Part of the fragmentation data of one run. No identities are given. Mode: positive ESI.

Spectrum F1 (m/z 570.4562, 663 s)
1) 85.1011 <170>
2) 87.0440 <53>
3) 89.0596 <999>
4) 97.1011 <46>
5) 117.0907 <66>
6) 133.0857 <555>
7) 177.1118 <184>
8) 221.1382 <32>
9) 227.2003 <79>
10) 271.2624 <60>
11) 315.2888 <34>
12) 371.2267 <46>
13) 447.3469 <40>
14) 553.4292 <76>

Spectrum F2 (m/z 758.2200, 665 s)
1) 91.0573 <250>
2) 149.0447 <155>
3) 167.0551 <323>
4) 221.0841 <66>
5) 225.0427 <181>
6) 239.0947 <203>
7) 281.0499 <116>
8) 285.0096 <106>
9) 299.0607 <999>
10) 344.9756 <152>
11) 355.0688 <129>
12) 359.0279 <393>
13) 415.0360 <160>
14) 429.0887 <118>

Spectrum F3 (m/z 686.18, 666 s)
1) 91.0574 <375>
2) 223.0633 <518>
3) 225.0427 <512>
4) 227.0224 <80>
5) 255.2315 <89>
6) 281.0487 <101>
7) 285.0088 <615>
8) 297.0808 <124>
9) 299.0605 <757>
10) 355.0694 <999>
11) 359.0286 <187>
12) 371.0994 <186>
13) 373.0799 <89>
14) 429.0890 <102>

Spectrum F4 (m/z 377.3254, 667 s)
1) 85.1012 <138>
2) 89.0596 <999>
3) 107.0700 <63>
4) 133.0856 <351>
5) 151.0963 <62>
6) 177.1116 <54>
7) 195.1224 <223>
8) 377.3252 <54>

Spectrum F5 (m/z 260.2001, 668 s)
1) 94.0649 <52>
2) 97.1012 <46>
3) 109.1012 <55>
4) 134.0964 <84>
5) 148.1122 <86>
6) 230.1901 <999>
7) 260.2007 <843>

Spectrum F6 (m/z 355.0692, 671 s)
1) 91.0572 <763>
2) 95.0853 <37>
3) 103.0750 <34>
4) 109.1008 <31>
5) 114.0734 <43>
6) 268.9783 <150>
7) 285.0090 <999>
8) 303.0199 <82>
9) 355.0694 <747>

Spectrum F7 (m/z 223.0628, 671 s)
1) 132.8345 <224>
2) 152.9598 <235>
3) 163.1109 <231>
4) 223.0643 <999>

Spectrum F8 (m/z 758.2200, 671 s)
1) 91.0573 <291>
2) 149.0447 <161>
3) 167.0552 <353>
4) 221.0841 <86>
5) 225.0428 <212>
6) 239.0946 <241>
7) 281.0504 <129>
8) 285.0091 <86>
9) 299.0609 <999>
10) 344.9762 <150>
11) 355.0695 <136>
12) 359.0280 <396>
13) 415.0360 <151>
14) 429.0890 <110>

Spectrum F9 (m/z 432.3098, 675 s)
1) 95.0490 <160>
2) 95.0854 <186>
3) 98.0963 <138>
4) 109.1010 <235>
5) 119.0856 <89>
6) 121.1009 <168>
7) 151.1116 <145>
8) 157.1225 <88>
9) 179.1430 <150>
10) 192.1381 <90>
11) 320.2568 <139>
12) 396.2881 <243>
13) 414.2994 <999>
14) 432.3101 <642>

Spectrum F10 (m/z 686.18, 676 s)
1) 91.0573 <224>
2) 105.0699 <36>
3) 223.0635 <410>
4) 225.0427 <475>
5) 227.0217 <73>
6) 281.0500 <100>
7) 285.0088 <379>
8) 297.0800 <65>
9) 299.0609 <999>
10) 299.0945 <36>
11) 355.0693 <742>
12) 359.0293 <153>
13) 371.1011 <81>
14) 429.0890 <83>

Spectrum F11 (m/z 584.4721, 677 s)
1) 83.0855 <35>
2) 85.1011 <171>
3) 87.0440 <51>
4) 89.0596 <999>
5) 97.1011 <45>
6) 111.1168 <33>
7) 117.0908 <56>
8) 133.0857 <565>
9) 177.1120 <175>
10) 221.1384 <30>
11) 285.2778 <65>
12) 371.2278 <56>
13) 447.3443 <32>
14) 567.4456 <83>

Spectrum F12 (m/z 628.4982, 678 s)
1) 75.9514 <44>
2) 83.0856 <66>
3) 85.1010 <73>
4) 87.0439 <60>
5) 89.0596 <999>
6) 117.0904 <82>
7) 133.0856 <429>
8) 140.0040 <51>
9) 177.1116 <240>
10) 185.0078 <48>
11) 203.0634 <49>
12) 236.1484 <94>
13) 299.0613 <52>
14) 411.7053 <52>

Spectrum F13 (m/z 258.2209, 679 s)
1) 81.0699 <39>
2) 95.0855 <70>
3) 106.0650 <999>
4) 109.1011 <104>
5) 123.1166 <91>
6) 165.1637 <257>
7) 258.2212 <176>

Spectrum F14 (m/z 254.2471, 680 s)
1) 84.0807 <221>
2) 87.0439 <24>
3) 100.0753 <19>
4) 109.1008 <55>
5) 126.1275 <539>
6) 127.1350 <21>
7) 128.1432 <69>
8) 144.1382 <160>
9) 236.2371 <54>
10) 239.0879 <47>
11) 254.2473 <999>

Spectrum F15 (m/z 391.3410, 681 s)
1) 83.0854 <43>
2) 85.1011 <161>
3) 89.0596 <999>
4) 97.1011 <43>
5) 99.0799 <41>
6) 107.0700 <51>
7) 109.1013 <37>
8) 119.0847 <32>
9) 133.0857 <458>
10) 149.0235 <40>
11) 151.0958 <43>
12) 177.1116 <37>
13) 195.1225 <238>
14) 324.7502 <38>

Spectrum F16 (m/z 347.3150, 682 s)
1) 85.1010 <162>
2) 89.0596 <999>
3) 107.0701 <31>
4) 133.0858 <223>
5) 151.0966 <298>

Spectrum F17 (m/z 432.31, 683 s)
1) 93.0698 <122>
2) 95.0491 <122>
3) 98.0963 <154>
4) 107.0855 <144>
5) 109.1009 <242>
6) 121.1010 <148>
7) 133.1011 <142>
8) 147.0800 <147>
9) 149.1323 <132>
10) 151.1115 <199>
11) 179.1426 <138>
12) 396.2883 <256>
13) 414.2996 <999>
14) 432.3103 <647>

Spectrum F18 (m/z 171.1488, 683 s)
1) 83.0855 <118>
2) 89.0708 <666>
3) 171.1489 <999>

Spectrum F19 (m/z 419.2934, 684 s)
1) 81.0699 <252>
2) 83.0854 <226>
3) 95.0853 <392>
4) 97.1009 <137>
5) 105.0698 <242>
6) 109.1013 <356>
7) 119.0853 <180>
8) 207.1165 <168>
9) 221.1319 <136>
10) 235.1111 <171>
11) 261.1273 <177>
12) 263.1426 <225>
13) 401.2832 <999>
14) 419.2941 <412>

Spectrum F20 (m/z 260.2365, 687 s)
1) 83.0855 <426>
2) 85.1011 <122>
3) 94.0650 <277>
4) 97.1011 <999>
5) 106.0649 <37>
6) 108.0803 <34>
7) 111.1167 <585>
8) 125.1320 <69>
9) 148.1119 <86>
10) 260.2377 <43>

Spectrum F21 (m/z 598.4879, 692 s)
1) 83.0856 <45>
2) 85.1012 <173>
3) 87.0440 <56>
4) 89.0596 <999>
5) 97.1012 <51>
6) 117.0908 <61>
7) 133.0857 <579>
8) 177.1121 <200>
9) 221.1376 <36>
10) 299.2938 <50>
11) 343.3206 <34>
12) 371.2273 <63>
13) 447.3475 <35>
14) 581.4626 <78>

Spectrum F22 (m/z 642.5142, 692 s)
1) 85.1010 <157>
2) 87.0442 <66>
3) 89.0596 <999>
4) 97.1012 <59>
5) 117.0913 <78>
6) 133.0858 <722>
7) 137.0941 <40>
8) 177.1120 <205>
9) 255.2311 <57>
10) 299.2948 <46>
11) 447.3472 <51>
12) 562.4049 <295>
13) 625.4816 <64>
14) 642.5200 <66>

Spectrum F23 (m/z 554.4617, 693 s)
1) 83.0856 <40>
2) 85.1012 <188>
3) 87.0442 <42>
4) 89.0597 <999>
5) 97.1011 <61>
6) 117.0909 <42>
7) 133.0858 <567>
8) 177.1120 <185>
9) 221.1387 <30>
10) 299.2936 <45>
11) 327.2013 <101>
12) 343.3203 <35>
13) 537.4358 <119>

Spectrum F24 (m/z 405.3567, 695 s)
1) 85.1014 <168>
2) 89.0597 <999>
3) 133.0859 <344>
4) 151.0962 <42>
5) 177.1124 <70>
6) 195.1222 <179>

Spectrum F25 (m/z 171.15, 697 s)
1) 83.0857 <109>
2) 89.0709 <686>
3) 171.1491 <999>

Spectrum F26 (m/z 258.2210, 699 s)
1) 106.0650 <131>
2) 148.1118 <999>
3) 258.2210 <158>

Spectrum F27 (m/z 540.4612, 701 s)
1) 76.0394 <999>
2) 81.0699 <130>
3) 83.0855 <148>
4) 95.0855 <208>
5) 97.1011 <140>
6) 109.1011 <200>
7) 121.1011 <129>
8) 123.1166 <137>
9) 135.1167 <125>
10) 149.1322 <175>
11) 205.1946 <105>
12) 223.2053 <137>
13) 298.2367 <874>
14) 316.2479 <297>

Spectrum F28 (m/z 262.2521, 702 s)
1) 85.1012 <381>
2) 94.0651 <930>
3) 219.2786 <31>
4) 251.2139 <30>
5) 262.2525 <999>

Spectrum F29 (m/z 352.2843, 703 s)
1) 81.0699 <101>
2) 93.0698 <103>
3) 95.0853 <77>
4) 109.1011 <99>
5) 126.1274 <378>
6) 154.1225 <136>
7) 166.1590 <368>
8) 180.1384 <83>
9) 212.1643 <463>
10) 220.1694 <106>
11) 240.1592 <100>
12) 252.1955 <612>
13) 334.2726 <101>
14) 352.2842 <999>

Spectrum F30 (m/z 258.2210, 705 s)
1) 106.0651 <545>
2) 148.1120 <999>
3) 258.2213 <448>

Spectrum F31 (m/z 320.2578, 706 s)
1) 99.0804 <188>
2) 106.0651 <48>
3) 129.0909 <66>
4) 148.1120 <609>
5) 158.0962 <32>
6) 160.1122 <31>
7) 202.1588 <221>
8) 256.2057 <306>
9) 288.2316 <999>
10) 320.2580 <901>

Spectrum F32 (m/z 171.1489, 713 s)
1) 83.0855 <114>
2) 89.0708 <682>
3) 171.1489 <999>

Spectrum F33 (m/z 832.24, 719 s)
1) 91.0573 <490>
2) 149.0447 <142>
3) 167.0551 <323>
4) 221.0836 <201>
5) 225.0429 <237>
6) 239.0946 <528>
7) 281.0507 <109>
8) 285.0092 <436>
9) 299.0607 <921>
10) 344.9759 <138>
11) 355.0696 <999>
12) 359.0278 <351>
13) 373.0809 <119>
14) 415.0359 <137>

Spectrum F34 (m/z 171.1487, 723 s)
1) 83.0855 <126>
2) 89.0708 <713>
3) 171.1489 <999>

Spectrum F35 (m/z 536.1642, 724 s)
1) 91.0572 <89>
2) 149.0446 <128>
3) 167.0551 <247>
4) 223.0631 <41>
5) 225.0426 <41>
6) 239.0945 <74>
7) 281.0497 <115>
8) 283.0296 <61>
9) 299.0607 <999>
10) 344.9758 <146>
11) 359.0278 <94>
12) 415.0358 <141>
13) 503.1066 <52>

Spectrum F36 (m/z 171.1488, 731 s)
1) 83.0856 <120>
2) 89.0708 <717>
3) 171.1489 <999>

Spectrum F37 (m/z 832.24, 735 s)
1) 91.0573 <489>
2) 149.0447 <174>
3) 167.0553 <408>
4) 221.0842 <170>
5) 225.0423 <241>
6) 239.0947 <593>
7) 281.0500 <125>
8) 285.0090 <527>
9) 299.0608 <962>
10) 344.9761 <167>
11) 355.0695 <999>
12) 359.0279 <299>
13) 415.0359 <116>
14) 418.9957 <111>

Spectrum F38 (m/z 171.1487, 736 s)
1) 83.0856 <113>
2) 89.0709 <631>
3) 171.1490 <999>

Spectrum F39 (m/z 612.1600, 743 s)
1) 91.0572 <160>
2) 223.0633 <314>
3) 225.0426 <344>
4) 227.0211 <41>
5) 281.0499 <110>
6) 283.0286 <63>
7) 285.0086 <249>
8) 297.0815 <121>
9) 299.0607 <999>
10) 355.0693 <566>
11) 357.0681 <60>
12) 371.1010 <39>
13) 373.0800 <39>

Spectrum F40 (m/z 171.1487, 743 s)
1) 83.0855 <123>
2) 89.0708 <779>
3) 171.1489 <999>

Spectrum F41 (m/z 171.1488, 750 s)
1) 83.0856 <110>
2) 89.0708 <723>
3) 171.1489 <999>

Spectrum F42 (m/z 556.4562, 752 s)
1) 76.0394 <999>
2) 81.0700 <46>
3) 83.0860 <39>
4) 95.0855 <70>
5) 97.1010 <71>
6) 109.1012 <77>
7) 121.1011 <79>
8) 123.1164 <45>
9) 135.1167 <80>
10) 149.1320 <76>
11) 205.1951 <78>
12) 223.2054 <134>
13) 298.2370 <952>
14) 316.2477 <242>

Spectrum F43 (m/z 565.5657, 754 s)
1) 281.2936 <342>
2) 282.2783 <998>
3) 299.3047 <237>
4) 309.3252 <335>
5) 310.3094 <999>
6) 327.3358 <232>
7) 565.5651 <132>

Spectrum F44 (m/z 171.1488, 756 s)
1) 83.0856 <103>
2) 89.0709 <758>
3) 171.1489 <999>

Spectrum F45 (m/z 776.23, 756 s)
1) 91.0573 <697>
2) 149.0447 <136>
3) 167.0553 <286>
4) 223.0635 <302>
5) 225.0428 <317>
6) 268.9780 <84>
7) 281.0501 <113>
8) 285.0090 <783>
9) 297.0815 <67>
10) 299.0609 <948>
11) 355.0696 <999>
12) 359.0282 <657>
13) 371.1010 <201>
14) 429.0880 <205>

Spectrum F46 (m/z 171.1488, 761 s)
1) 83.0856 <137>
2) 89.0709 <712>
3) 171.1491 <999>

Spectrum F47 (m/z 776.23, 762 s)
1) 91.0573 <637>
2) 149.0450 <127>
3) 167.0550 <297>
4) 223.0632 <230>
5) 225.0432 <251>
6) 268.9779 <105>
7) 281.0498 <107>
8) 285.0091 <655>
9) 299.0608 <999>
10) 342.9974 <85>
11) 355.0696 <961>
12) 359.0283 <565>
13) 371.1005 <275>
14) 429.0874 <249>

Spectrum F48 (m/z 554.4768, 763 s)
1) 76.0395 <999>
2) 81.0697 <140>
3) 83.0854 <131>
4) 95.0854 <123>
5) 97.1010 <160>
6) 109.1012 <50>
7) 121.1009 <165>
8) 135.1165 <122>
9) 149.1324 <59>
10) 219.2109 <154>
11) 237.2211 <302>
12) 255.2321 <69>
13) 312.2525 <689>
14) 330.2628 <192>

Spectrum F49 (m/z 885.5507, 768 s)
1) 473.1942 <30>
2) 475.2107 <44>
3) 519.2379 <110>
4) 547.1507 <39>
5) 547.2331 <999>
6) 579.2579 <102>
7) 606.2487 <142>
8) 607.2548 <663>
9) 857.5549 <34>
10) 885.5474 <127>

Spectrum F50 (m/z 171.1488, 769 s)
1) 83.0855 <117>
2) 89.0708 <758>
3) 171.1489 <999>

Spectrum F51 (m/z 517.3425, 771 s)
1) 85.1012 <96>
2) 265.0617 <999>
3) 391.2029 <369>
4) 517.3428 <320>

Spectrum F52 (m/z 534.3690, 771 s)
1) 85.1012 <87>
2) 265.0618 <709>
3) 391.2026 <411>
4) 517.3433 <999>

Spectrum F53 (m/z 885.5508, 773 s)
1) 447.2201 <33>
2) 474.2013 <55>
3) 475.2120 <64>
4) 519.2369 <72>
5) 547.2329 <999>
6) 579.2562 <153>
7) 606.2491 <145>
8) 607.2540 <743>
9) 885.5506 <153>

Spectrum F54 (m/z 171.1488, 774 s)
1) 83.0855 <126>
2) 89.0709 <758>
3) 171.1490 <999>

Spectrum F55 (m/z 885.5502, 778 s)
1) 447.2182 <50>
2) 474.2018 <56>
3) 475.2098 <53>
4) 519.2358 <109>
5) 547.2330 <999>
6) 579.2613 <141>
7) 606.2472 <167>
8) 607.2542 <659>
9) 857.5519 <50>
10) 885.5435 <137>

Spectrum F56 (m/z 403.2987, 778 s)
1) 83.0855 <244>
2) 97.1010 <30>
3) 105.0696 <18>
4) 181.1006 <17>
5) 193.8298 <22>
6) 221.1321 <21>
7) 227.8143 <15>
8) 245.1327 <18>
9) 247.1474 <24>
10) 249.1271 <95>
11) 263.1437 <28>
12) 264.1501 <115>
13) 265.1577 <28>
14) 403.2989 <999>

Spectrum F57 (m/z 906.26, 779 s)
1) 91.0573 <718>
2) 149.0447 <219>
3) 167.0552 <419>
4) 221.0846 <214>
5) 225.0425 <412>
6) 239.0945 <723>
7) 281.0509 <138>
8) 285.0085 <406>
9) 299.0614 <784>
10) 341.0181 <80>
11) 355.0690 <910>
12) 359.0281 <999>
13) 418.9946 <79>
14) 429.0872 <701>

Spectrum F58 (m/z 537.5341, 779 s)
1) 281.2943 <292>
2) 282.2783 <999>
3) 299.3044 <201>
4) 537.5356 <59>

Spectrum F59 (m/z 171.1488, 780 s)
1) 83.0855 <106>
2) 89.0708 <696>
3) 171.1489 <999>

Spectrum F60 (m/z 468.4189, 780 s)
1) 81.0699 <912>
2) 84.0809 <454>
3) 95.0854 <590>
4) 107.0852 <233>
5) 109.1010 <369>
6) 119.0854 <211>
7) 121.1010 <198>
8) 126.0909 <223>
9) 135.1170 <240>
10) 152.1432 <507>
11) 220.2063 <208>
12) 342.3158 <217>
13) 410.3778 <304>
14) 468.4183 <999>

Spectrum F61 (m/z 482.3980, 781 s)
1) 79.0543 <105>
2) 81.0699 <737>
3) 93.0698 <144>
4) 95.0854 <309>
5) 105.0696 <79>
6) 107.0856 <204>
7) 108.0806 <85>
8) 109.1013 <187>
9) 121.1011 <159>
10) 133.1008 <87>
11) 138.0914 <122>
12) 149.1325 <96>
13) 227.2005 <179>
14) 482.3985 <999>

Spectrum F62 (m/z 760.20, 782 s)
1) 91.0573 <354>
2) 167.0553 <121>
3) 223.0636 <339>
4) 225.0428 <461>
5) 281.0507 <128>
6) 283.0287 <103>
7) 285.0091 <507>
8) 297.0814 <86>
9) 299.0609 <999>
10) 301.0581 <119>
11) 355.0696 <898>
12) 359.0299 <215>
13) 371.1013 <174>
14) 429.0859 <159>

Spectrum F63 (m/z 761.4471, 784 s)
1) 90.9765 <32>
2) 195.0025 <192>
3) 216.9222 <38>
4) 226.9512 <56>
5) 230.9922 <35>
6) 285.2415 <35>
7) 325.2343 <177>
8) 535.4326 <999>
9) 551.2488 <103>
10) 589.4241 <47>
11) 761.4452 <87>

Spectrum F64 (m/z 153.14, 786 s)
1) 79.9965 <71>
2) 88.0042 <38>
3) 89.0018 <999>
4) 98.0071 <201>
5) 100.0140 <39>
6) 101.0109 <139>
7) 111.9681 <170>
8) 112.0177 <257>
9) 117.9593 <204>
10) 118.9673 <39>
11) 129.9787 <50>
12) 135.9699 <123>
13) 140.9753 <95>
14) 153.1384 <605>

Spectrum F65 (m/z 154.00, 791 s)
1) 84.9597 <779>
2) 89.0019 <307>
3) 89.9506 <110>
4) 90.0006 <749>
5) 99.0058 <200>
6) 101.0109 <569>
7) 112.9665 <999>
8) 112.9779 <129>
9) 113.0167 <176>
10) 113.9636 <261>
11) 117.9592 <110>
12) 119.9570 <145>
13) 130.9773 <227>
14) 130.9889 <113>

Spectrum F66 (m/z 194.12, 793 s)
1) 82.9333 <30>
2) 84.9595 <24>
3) 107.0490 <44>
4) 111.9682 <201>
5) 116.9482 <24>
6) 123.9696 <28>
7) 129.9562 <25>
8) 129.9787 <74>
9) 130.0165 <29>
10) 135.0438 <575>
11) 141.9703 <99>
12) 147.9667 <30>
13) 170.9714 <81>
14) 194.1172 <999>

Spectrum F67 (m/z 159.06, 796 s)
1) 76.9279 <322>
2) 76.9330 <93>
3) 88.9684 <254>
4) 89.9399 <103>
5) 90.9476 <317>
6) 105.9346 <105>
7) 107.9502 <228>
8) 114.0548 <90>
9) 117.9596 <243>
10) 125.9608 <260>
11) 128.9505 <999>
12) 135.9453 <585>
13) 146.9612 <574>
14) 153.9557 <349>

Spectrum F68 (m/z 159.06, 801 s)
1) 76.9279 <201>
2) 76.9330 <69>
3) 88.9683 <216>
4) 89.9397 <105>
5) 90.9476 <276>
6) 105.9347 <92>
7) 107.9503 <212>
8) 112.9665 <67>
9) 117.9595 <224>
10) 125.9607 <297>
11) 128.9505 <999>
12) 135.9452 <566>
13) 146.9611 <551>
14) 153.9557 <311>
